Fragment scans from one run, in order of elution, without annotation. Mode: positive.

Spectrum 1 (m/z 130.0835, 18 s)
84.040: 7,
84.076: 25,
85.078: 5,
112.081: 26,
113.962: 7,
130.084: 100

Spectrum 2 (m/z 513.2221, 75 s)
145.025: 9,
145.118: 9,
158.977: 6,
159.099: 6,
175.116: 7,
176.068: 8,
177.050: 12,
178.055: 11,
237.075: 7,
351.156: 10,
353.146: 6,
451.921: 7,
510.244: 5,
513.219: 100

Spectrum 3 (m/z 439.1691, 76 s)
85.024: 10,
127.046: 10,
146.061: 10,
148.079: 15,
160.073: 100,
160.120: 13,
190.082: 9,
191.122: 11,
202.086: 22,
215.051: 9,
223.137: 9,
378.124: 9,
414.920: 8,
439.175: 99

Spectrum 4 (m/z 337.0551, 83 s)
83.045: 4,
127.037: 6,
127.059: 5,
145.029: 9,
182.089: 5,
212.905: 4,
221.076: 4,
239.075: 5,
285.026: 5,
317.116: 5,
327.141: 6,
334.052: 5,
335.161: 10,
337.055: 100

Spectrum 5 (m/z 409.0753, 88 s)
140.071: 10,
145.028: 10,
145.067: 9,
150.057: 9,
177.052: 48,
178.055: 15,
205.896: 9,
215.007: 12,
231.983: 9,
233.028: 28,
234.033: 30,
237.022: 14,
243.003: 8,
409.078: 100

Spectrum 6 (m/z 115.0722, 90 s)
90.946: 10,
97.061: 20,
113.033: 6,
115.072: 100

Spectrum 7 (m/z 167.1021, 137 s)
82.021: 10,
84.952: 8,
102.969: 9,
109.059: 9,
114.013: 11,
120.972: 8,
134.985: 7,
149.009: 7,
151.020: 9,
167.103: 100

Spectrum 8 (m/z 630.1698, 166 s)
147.064: 7,
153.016: 21,
177.056: 7,
195.027: 9,
303.086: 100,
304.088: 16,
359.052: 8,
377.053: 7,
449.148: 17,
465.141: 18,
466.143: 9,
476.116: 23,
611.202: 8,
630.176: 23

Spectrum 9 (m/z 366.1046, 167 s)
153.014: 22,
177.050: 45,
201.009: 18,
203.018: 12,
219.021: 26,
228.028: 14,
231.038: 13,
261.068: 12,
270.055: 13,
291.039: 13,
303.088: 100,
325.076: 69,
334.083: 26,
343.085: 57

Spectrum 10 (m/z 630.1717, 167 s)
129.053: 9,
147.064: 10,
153.016: 43,
177.051: 6,
177.070: 6,
303.087: 100,
304.088: 16,
344.013: 8,
377.057: 8,
431.099: 5,
449.143: 39,
465.142: 21,
476.117: 26,
630.178: 30

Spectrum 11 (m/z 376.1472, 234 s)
130.060: 32,
184.072: 7,
203.908: 8,
218.086: 8,
222.982: 8,
241.089: 8,
255.071: 7,
262.102: 8,
303.098: 8,
312.123: 7,
362.145: 9,
367.145: 8,
374.164: 7,
376.146: 100

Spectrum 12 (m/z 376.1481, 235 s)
130.064: 17,
203.053: 9,
221.068: 7,
224.179: 7,
225.050: 7,
233.019: 6,
237.056: 8,
246.099: 8,
280.073: 6,
305.088: 6,
327.088: 6,
354.896: 6,
363.063: 7,
376.147: 100

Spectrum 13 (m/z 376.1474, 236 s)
130.065: 11,
131.068: 6,
151.093: 2,
170.059: 3,
262.105: 3,
263.096: 2,
286.113: 2,
290.052: 2,
312.112: 2,
321.023: 2,
345.130: 3,
348.126: 2,
367.037: 2,
376.150: 100

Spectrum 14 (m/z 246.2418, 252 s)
84.950: 14,
88.074: 8,
106.082: 13,
204.918: 9,
222.901: 8,
228.231: 8,
236.954: 12,
246.245: 100

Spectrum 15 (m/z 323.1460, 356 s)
167.141: 4,
171.133: 8,
243.973: 7,
246.981: 10,
256.169: 5,
277.950: 7,
293.074: 7,
303.160: 7,
305.146: 6,
323.149: 100

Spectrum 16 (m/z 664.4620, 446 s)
89.057: 8,
133.086: 10,
147.072: 13,
165.090: 15,
177.113: 6,
233.199: 7,
239.149: 6,
275.240: 6,
277.219: 13,
319.049: 7,
520.824: 7,
620.899: 6,
647.452: 14,
664.469: 100

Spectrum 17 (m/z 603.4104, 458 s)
133.083: 56,
147.081: 16,
177.113: 32,
221.139: 13,
233.187: 36,
234.194: 11,
260.213: 9,
277.221: 40,
283.175: 13,
297.172: 12,
303.242: 14,
321.242: 24,
491.282: 17,
603.415: 100

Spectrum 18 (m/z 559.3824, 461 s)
89.056: 33,
121.060: 35,
133.081: 86,
165.090: 46,
177.112: 26,
233.184: 29,
255.158: 22,
277.215: 41,
283.161: 14,
309.186: 14,
321.239: 16,
430.267: 21,
447.261: 52,
559.388: 100

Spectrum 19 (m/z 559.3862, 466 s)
89.054: 16,
119.083: 13,
121.060: 18,
133.083: 44,
147.075: 24,
165.091: 14,
177.107: 14,
233.189: 33,
277.210: 18,
278.222: 25,
423.911: 25,
447.257: 34,
449.256: 13,
559.389: 100

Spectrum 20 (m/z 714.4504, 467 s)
87.040: 5,
171.061: 4,
171.096: 3,
215.082: 4,
243.119: 5,
375.197: 9,
435.217: 7,
479.260: 4,
602.327: 4,
642.362: 4,
694.480: 3,
710.504: 3,
711.515: 3,
714.449: 100

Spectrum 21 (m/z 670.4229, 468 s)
154.048: 4,
171.061: 3,
177.129: 3,
185.051: 3,
199.090: 4,
243.116: 5,
271.149: 3,
303.140: 3,
331.175: 7,
419.225: 6,
463.270: 3,
557.294: 4,
598.328: 4,
670.423: 100

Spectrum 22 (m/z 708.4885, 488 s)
89.056: 25,
121.062: 8,
133.084: 18,
150.060: 5,
165.089: 8,
177.116: 5,
233.191: 17,
243.120: 6,
277.212: 15,
278.221: 6,
309.200: 5,
691.469: 16,
692.471: 8,
708.495: 100

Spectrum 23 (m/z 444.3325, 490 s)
89.057: 17,
117.065: 17,
121.061: 18,
124.079: 14,
131.073: 15,
165.087: 21,
177.101: 15,
202.960: 13,
209.119: 14,
233.189: 24,
315.183: 45,
427.307: 72,
428.308: 15,
444.336: 100

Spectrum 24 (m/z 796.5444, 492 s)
131.072: 6,
133.085: 32,
135.078: 15,
149.091: 6,
207.136: 6,
209.119: 6,
217.176: 6,
233.190: 29,
277.225: 20,
419.234: 7,
567.281: 7,
572.553: 8,
779.515: 8,
796.549: 100

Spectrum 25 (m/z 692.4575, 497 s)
89.054: 8,
121.061: 8,
131.064: 6,
132.980: 6,
133.083: 30,
135.074: 12,
148.077: 6,
177.114: 10,
221.142: 7,
233.187: 9,
277.215: 15,
563.286: 7,
689.395: 9,
692.458: 100

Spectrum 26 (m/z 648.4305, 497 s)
87.036: 5,
133.084: 21,
161.087: 4,
175.098: 5,
177.112: 4,
204.013: 4,
209.117: 5,
233.187: 9,
255.159: 6,
277.219: 9,
301.969: 4,
321.245: 7,
586.507: 4,
648.434: 100

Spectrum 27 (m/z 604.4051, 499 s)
89.057: 6,
91.051: 4,
122.066: 3,
133.080: 4,
134.084: 3,
165.092: 5,
177.120: 6,
233.186: 9,
265.169: 4,
277.212: 9,
321.244: 4,
491.286: 4,
559.377: 6,
604.408: 100

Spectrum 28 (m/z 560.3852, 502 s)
121.062: 12,
133.087: 9,
149.094: 8,
161.075: 7,
192.102: 8,
221.146: 6,
233.191: 14,
277.217: 13,
283.890: 7,
353.919: 9,
447.228: 9,
515.357: 11,
527.045: 6,
560.383: 100

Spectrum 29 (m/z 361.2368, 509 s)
239.002: 9,
249.022: 13,
294.943: 9,
361.232: 100

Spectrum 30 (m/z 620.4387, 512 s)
89.057: 10,
121.059: 7,
133.084: 9,
147.078: 4,
149.097: 5,
165.088: 3,
209.119: 3,
233.189: 14,
259.211: 3,
275.246: 3,
277.215: 17,
603.410: 22,
604.413: 3,
620.441: 100

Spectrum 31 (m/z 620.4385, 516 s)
89.056: 10,
117.069: 3,
121.060: 12,
131.067: 3,
133.082: 11,
134.086: 3,
165.088: 14,
177.125: 4,
221.135: 5,
233.189: 30,
277.215: 21,
603.402: 12,
604.412: 5,
620.442: 100

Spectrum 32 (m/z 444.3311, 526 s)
121.061: 28,
133.082: 12,
133.106: 11,
165.087: 26,
166.999: 12,
277.224: 17,
315.184: 48,
316.185: 13,
330.840: 11,
412.747: 11,
427.307: 100,
428.307: 13,
439.256: 11,
444.336: 51

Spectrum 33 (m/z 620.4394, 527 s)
87.041: 4,
89.056: 19,
119.042: 3,
121.064: 6,
133.081: 12,
147.077: 7,
150.069: 4,
165.089: 3,
177.116: 5,
233.189: 23,
277.218: 11,
603.413: 24,
604.418: 6,
620.441: 100

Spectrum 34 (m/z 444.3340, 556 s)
88.043: 12,
89.056: 55,
121.061: 40,
133.059: 11,
165.094: 25,
177.105: 14,
191.073: 11,
233.199: 25,
315.152: 12,
315.179: 59,
345.735: 14,
427.310: 100,
428.317: 17,
444.337: 59

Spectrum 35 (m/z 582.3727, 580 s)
179.104: 3,
215.090: 3,
229.121: 4,
259.112: 5,
347.107: 3,
347.171: 6,
375.203: 3,
503.608: 4,
509.967: 3,
579.411: 4,
579.447: 5,
579.753: 3,
579.844: 3,
582.372: 100

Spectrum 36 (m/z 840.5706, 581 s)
89.054: 13,
115.075: 13,
122.063: 7,
135.115: 9,
140.069: 8,
165.087: 11,
253.138: 7,
277.212: 23,
278.219: 8,
281.074: 8,
593.870: 8,
664.138: 7,
745.245: 7,
840.578: 100

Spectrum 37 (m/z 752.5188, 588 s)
87.041: 5,
89.056: 22,
133.085: 25,
134.086: 5,
147.078: 5,
163.106: 5,
211.127: 6,
233.194: 16,
277.219: 13,
278.224: 5,
375.213: 5,
735.486: 9,
736.496: 10,
752.523: 100

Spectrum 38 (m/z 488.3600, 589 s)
89.055: 17,
113.129: 7,
133.081: 23,
165.090: 14,
177.112: 18,
232.135: 8,
233.189: 18,
271.139: 7,
277.217: 12,
359.207: 65,
360.209: 18,
471.327: 80,
472.330: 13,
488.363: 100

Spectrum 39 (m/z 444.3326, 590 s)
89.056: 12,
119.086: 3,
133.084: 20,
165.088: 19,
167.098: 4,
177.124: 4,
178.112: 4,
233.189: 9,
277.211: 7,
315.183: 38,
316.176: 12,
427.307: 100,
428.315: 16,
444.336: 55

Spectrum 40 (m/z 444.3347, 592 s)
89.054: 11,
121.061: 17,
133.083: 28,
233.186: 30,
234.197: 10,
244.906: 12,
277.216: 11,
278.218: 14,
315.182: 79,
316.183: 15,
337.172: 11,
427.306: 100,
428.317: 17,
444.337: 59

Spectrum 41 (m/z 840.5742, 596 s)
89.055: 5,
121.057: 4,
165.096: 4,
175.094: 4,
177.111: 4,
233.200: 6,
234.189: 4,
277.218: 6,
428.827: 4,
523.265: 3,
819.447: 4,
823.541: 11,
824.544: 5,
840.568: 100

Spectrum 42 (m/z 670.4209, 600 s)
133.081: 5,
136.080: 2,
155.066: 4,
199.090: 4,
215.081: 3,
243.121: 3,
271.165: 3,
338.028: 2,
383.921: 2,
559.893: 3,
597.331: 3,
598.332: 3,
667.502: 6,
670.422: 100

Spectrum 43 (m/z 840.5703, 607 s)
89.054: 10,
133.084: 6,
133.100: 9,
147.073: 7,
177.112: 6,
217.169: 7,
221.139: 7,
233.187: 13,
262.099: 6,
277.224: 14,
278.224: 7,
823.517: 8,
824.550: 7,
840.564: 100

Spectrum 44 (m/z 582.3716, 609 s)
171.052: 4,
199.090: 2,
243.120: 2,
246.108: 3,
257.139: 2,
260.131: 4,
315.161: 3,
331.185: 3,
349.190: 2,
370.248: 2,
478.277: 3,
503.170: 2,
578.778: 3,
582.372: 100

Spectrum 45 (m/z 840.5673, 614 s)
89.056: 40,
91.050: 13,
147.075: 32,
165.084: 12,
193.113: 13,
231.174: 17,
233.187: 28,
233.208: 15,
247.207: 13,
277.214: 34,
278.220: 18,
592.306: 15,
823.543: 21,
840.577: 100

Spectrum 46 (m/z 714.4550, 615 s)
89.055: 3,
133.084: 4,
165.102: 3,
216.093: 3,
259.122: 3,
271.147: 5,
315.177: 3,
331.174: 4,
391.190: 5,
463.252: 3,
479.249: 4,
581.369: 5,
710.499: 4,
714.454: 100

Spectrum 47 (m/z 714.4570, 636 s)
243.117: 7,
259.111: 3,
271.141: 3,
273.969: 3,
287.143: 2,
303.145: 6,
375.195: 3,
463.240: 3,
479.237: 3,
642.363: 3,
710.492: 3,
711.503: 6,
712.434: 3,
714.451: 100

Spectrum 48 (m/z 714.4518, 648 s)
166.995: 3,
177.110: 3,
232.085: 6,
272.168: 3,
279.212: 3,
331.167: 2,
347.166: 3,
359.197: 2,
375.201: 3,
693.454: 3,
710.502: 10,
711.499: 9,
712.163: 3,
714.450: 100

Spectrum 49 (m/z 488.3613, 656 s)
89.054: 11,
119.048: 3,
121.060: 11,
133.081: 14,
165.089: 16,
177.113: 11,
233.191: 15,
277.220: 13,
359.203: 19,
360.223: 4,
471.335: 86,
472.332: 13,
473.344: 9,
488.362: 100

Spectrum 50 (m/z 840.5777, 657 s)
89.054: 14,
133.085: 17,
163.071: 4,
165.091: 9,
175.094: 5,
177.112: 7,
233.192: 21,
234.195: 7,
277.218: 33,
321.247: 5,
479.255: 4,
713.449: 5,
823.531: 7,
840.571: 100

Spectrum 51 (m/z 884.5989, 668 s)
87.038: 10,
133.085: 10,
149.094: 7,
233.184: 12,
261.132: 8,
261.213: 7,
277.216: 12,
375.206: 7,
500.877: 7,
714.448: 8,
867.578: 14,
868.606: 7,
882.609: 11,
884.596: 100

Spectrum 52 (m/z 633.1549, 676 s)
146.903: 10,
227.044: 12,
266.998: 17,
285.011: 20,
287.006: 14,
299.078: 19,
301.063: 36,
356.077: 12,
357.070: 21,
361.025: 15,
371.106: 29,
372.103: 14,
373.106: 22,
633.146: 100

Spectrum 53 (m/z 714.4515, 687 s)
171.060: 5,
199.091: 2,
260.117: 3,
271.152: 4,
287.147: 2,
375.198: 4,
391.194: 3,
463.247: 3,
479.248: 2,
601.312: 3,
641.358: 4,
710.498: 10,
711.499: 4,
714.450: 100

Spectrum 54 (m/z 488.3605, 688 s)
89.056: 18,
121.062: 18,
133.083: 16,
147.079: 5,
165.090: 15,
177.110: 8,
209.116: 5,
233.189: 21,
271.156: 8,
277.217: 34,
359.206: 28,
471.335: 74,
472.333: 14,
488.362: 100

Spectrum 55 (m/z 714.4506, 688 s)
127.041: 3,
166.092: 2,
171.063: 5,
199.092: 5,
287.145: 3,
331.171: 5,
375.199: 4,
435.220: 2,
463.249: 4,
641.347: 3,
694.488: 2,
710.495: 3,
711.491: 6,
714.453: 100

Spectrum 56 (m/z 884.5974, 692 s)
87.040: 6,
89.056: 11,
121.060: 7,
133.083: 17,
177.108: 7,
209.113: 9,
233.183: 20,
259.203: 9,
276.114: 6,
277.216: 15,
713.439: 11,
715.452: 10,
867.576: 7,
884.589: 100

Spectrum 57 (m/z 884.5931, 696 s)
89.058: 18,
121.063: 20,
121.104: 7,
133.067: 7,
133.089: 10,
135.110: 6,
227.123: 8,
259.205: 6,
277.228: 9,
623.370: 6,
713.436: 9,
772.107: 7,
777.571: 8,
884.598: 100

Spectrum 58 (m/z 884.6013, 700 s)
87.040: 10,
131.068: 6,
135.096: 7,
173.092: 6,
226.977: 7,
233.190: 20,
234.150: 6,
277.226: 9,
278.213: 7,
713.434: 16,
715.460: 11,
771.377: 6,
867.570: 7,
884.594: 100

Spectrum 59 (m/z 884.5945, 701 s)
89.056: 44,
133.085: 31,
172.063: 7,
233.188: 21,
234.187: 8,
245.006: 7,
259.205: 8,
277.215: 23,
278.219: 7,
480.254: 7,
713.448: 20,
715.435: 8,
867.566: 8,
884.595: 100

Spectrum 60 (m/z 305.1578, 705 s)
147.110: 6,
264.967: 4,
285.012: 4,
305.157: 100

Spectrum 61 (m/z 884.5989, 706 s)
89.056: 28,
121.066: 7,
129.069: 6,
133.082: 13,
165.088: 8,
233.189: 21,
259.204: 7,
277.216: 20,
278.221: 11,
463.264: 10,
713.436: 15,
867.560: 12,
868.561: 10,
884.599: 100

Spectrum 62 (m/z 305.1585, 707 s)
90.973: 7,
238.907: 7,
276.215: 14,
303.128: 12,
305.159: 100

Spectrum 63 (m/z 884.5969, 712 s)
87.042: 11,
89.055: 22,
90.064: 10,
121.064: 13,
131.068: 15,
133.080: 13,
217.166: 10,
223.156: 15,
233.190: 9,
259.123: 10,
277.216: 20,
713.443: 18,
867.569: 17,
884.599: 100

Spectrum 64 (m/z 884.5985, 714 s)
87.042: 8,
89.056: 13,
133.082: 19,
149.093: 9,
175.093: 17,
233.192: 8,
277.211: 19,
435.220: 15,
713.449: 16,
714.465: 12,
867.555: 7,
882.614: 17,
882.684: 9,
884.598: 100

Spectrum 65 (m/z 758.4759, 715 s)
171.060: 2,
216.100: 2,
243.118: 3,
287.148: 4,
306.135: 3,
331.175: 5,
361.247: 2,
507.268: 2,
523.273: 5,
685.371: 2,
754.517: 3,
755.522: 2,
756.536: 2,
758.474: 100

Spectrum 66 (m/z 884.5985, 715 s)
87.038: 7,
89.054: 19,
133.088: 12,
177.108: 13,
233.186: 18,
277.214: 26,
713.455: 13,
714.444: 13,
867.561: 12,
868.569: 13,
880.596: 8,
882.607: 29,
882.649: 36,
884.602: 100

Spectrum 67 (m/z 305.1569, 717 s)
162.901: 41,
184.871: 63,
186.880: 48,
212.243: 74,
213.243: 100,
231.082: 44,
257.901: 96,
303.147: 78

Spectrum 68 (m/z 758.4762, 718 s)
155.069: 2,
259.117: 3,
287.146: 3,
331.176: 5,
479.244: 4,
507.281: 3,
523.279: 2,
669.435: 2,
685.391: 4,
721.795: 2,
754.503: 2,
755.519: 3,
756.523: 3,
758.473: 100

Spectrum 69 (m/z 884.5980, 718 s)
89.056: 26,
133.084: 21,
150.062: 9,
163.107: 11,
165.088: 8,
177.113: 8,
233.188: 31,
243.116: 8,
277.213: 25,
278.221: 8,
713.452: 16,
757.464: 9,
867.573: 16,
884.595: 100

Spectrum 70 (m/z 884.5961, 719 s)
89.056: 46,
121.059: 13,
133.084: 33,
165.090: 14,
233.188: 31,
277.213: 43,
278.218: 10,
447.455: 10,
452.808: 12,
625.400: 10,
670.935: 10,
713.444: 45,
868.587: 17,
884.601: 100

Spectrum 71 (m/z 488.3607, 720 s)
89.056: 19,
121.063: 22,
133.083: 21,
147.080: 7,
165.090: 17,
177.107: 6,
209.117: 7,
233.192: 26,
277.214: 16,
359.210: 36,
360.212: 5,
471.333: 95,
472.336: 18,
488.362: 100

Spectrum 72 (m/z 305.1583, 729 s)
80.945: 7,
221.878: 6,
234.868: 7,
250.090: 9,
285.253: 4,
303.138: 6,
305.160: 100

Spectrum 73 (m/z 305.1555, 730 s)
113.061: 9,
162.907: 9,
165.907: 8,
184.889: 9,
201.990: 11,
271.154: 15,
303.140: 8,
305.156: 100

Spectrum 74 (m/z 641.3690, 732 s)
162.903: 5,
171.059: 4,
211.134: 5,
225.180: 4,
298.856: 5,
307.161: 4,
331.154: 3,
389.259: 4,
407.198: 3,
521.706: 4,
573.048: 4,
639.376: 14,
639.455: 5,
641.371: 100

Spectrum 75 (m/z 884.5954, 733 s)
89.055: 23,
115.050: 7,
121.062: 8,
133.086: 8,
149.095: 8,
177.107: 6,
233.194: 21,
277.216: 19,
486.273: 7,
713.442: 27,
714.476: 11,
867.574: 6,
868.575: 10,
884.594: 100

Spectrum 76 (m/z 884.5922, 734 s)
89.055: 6,
115.049: 8,
121.059: 7,
133.082: 18,
147.078: 8,
149.091: 8,
155.061: 6,
233.187: 19,
277.209: 9,
322.255: 6,
507.842: 6,
713.449: 24,
714.445: 18,
884.596: 100

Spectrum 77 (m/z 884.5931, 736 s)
89.054: 15,
121.062: 7,
133.084: 14,
167.025: 5,
177.111: 10,
193.119: 5,
233.189: 14,
277.216: 27,
278.213: 5,
698.834: 5,
713.449: 25,
714.446: 14,
867.586: 7,
884.599: 100

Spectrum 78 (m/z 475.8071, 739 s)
89.056: 58,
123.075: 27,
133.081: 83,
147.077: 40,
188.096: 36,
276.160: 27,
277.215: 52,
278.217: 32,
301.716: 27,
326.214: 36,
408.756: 36,
459.280: 66,
474.288: 28,
475.807: 100

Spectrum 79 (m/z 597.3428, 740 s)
199.081: 6,
203.054: 3,
213.979: 3,
226.121: 6,
280.841: 3,
319.122: 5,
361.142: 3,
437.220: 5,
485.561: 3,
537.349: 4,
594.406: 3,
595.240: 3,
595.346: 40,
597.345: 100

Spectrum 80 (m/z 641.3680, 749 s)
133.083: 4,
155.027: 4,
197.117: 5,
200.954: 5,
393.139: 4,
421.190: 4,
422.743: 3,
474.947: 4,
522.787: 4,
523.390: 3,
528.085: 4,
639.375: 13,
639.436: 8,
641.371: 100

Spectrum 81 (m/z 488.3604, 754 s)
89.056: 22,
121.062: 19,
133.085: 27,
165.091: 20,
177.111: 11,
209.113: 6,
233.189: 26,
277.219: 21,
278.221: 6,
359.207: 32,
360.206: 7,
471.332: 100,
472.334: 17,
488.362: 96

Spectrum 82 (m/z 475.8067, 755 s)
89.055: 100,
121.064: 53,
133.079: 61,
177.112: 40,
221.143: 35,
232.144: 41,
348.206: 31,
363.186: 32,
411.235: 40,
459.286: 57,
464.823: 45,
465.312: 47,
467.295: 67,
467.785: 85

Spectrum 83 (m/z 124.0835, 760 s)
83.055: 10,
115.952: 6,
124.083: 100

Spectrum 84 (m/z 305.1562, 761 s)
82.941: 5,
169.101: 6,
303.125: 6,
305.156: 100

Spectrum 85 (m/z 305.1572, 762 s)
213.239: 6,
281.974: 7,
303.113: 6,
303.146: 10,
305.153: 100

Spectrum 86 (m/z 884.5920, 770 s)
89.056: 11,
133.082: 18,
147.077: 10,
177.109: 13,
209.116: 10,
233.195: 26,
277.216: 29,
713.447: 68,
714.446: 12,
715.447: 10,
801.505: 9,
867.575: 13,
868.567: 9,
884.592: 100

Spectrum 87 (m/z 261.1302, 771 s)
163.115: 6,
223.142: 11,
259.125: 10,
259.163: 4,
261.129: 100

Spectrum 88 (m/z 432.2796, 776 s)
89.056: 9,
133.081: 13,
162.996: 12,
177.116: 11,
190.901: 11,
226.953: 21,
367.197: 12,
371.806: 10,
407.197: 9,
415.257: 100,
416.255: 34,
430.316: 9,
432.280: 28

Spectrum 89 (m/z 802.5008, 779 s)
133.085: 4,
147.084: 3,
158.061: 3,
231.181: 3,
347.172: 4,
463.256: 4,
567.306: 3,
669.423: 5,
729.396: 6,
798.551: 6,
799.481: 3,
799.562: 4,
800.549: 3,
802.502: 100

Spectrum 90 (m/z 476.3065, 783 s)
89.058: 68,
133.084: 100,
165.087: 35,
177.116: 45,
209.128: 33,
326.717: 36,
370.244: 46,
411.230: 74,
452.244: 48,
459.267: 37,
459.317: 36,
465.319: 33,
467.293: 42,
476.312: 96

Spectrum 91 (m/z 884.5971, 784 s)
89.056: 18,
121.063: 10,
133.084: 17,
149.094: 11,
233.191: 17,
277.217: 11,
287.145: 7,
311.288: 9,
713.444: 100,
714.455: 25,
714.539: 8,
715.449: 9,
867.565: 11,
884.597: 85

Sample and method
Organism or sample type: Citrus sinensis
Mass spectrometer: maXis 4G
Sample: material: leaf; extract: ethanol (100%)
Data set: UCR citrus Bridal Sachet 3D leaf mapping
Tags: citrus, orange, HLB, greening, leaf
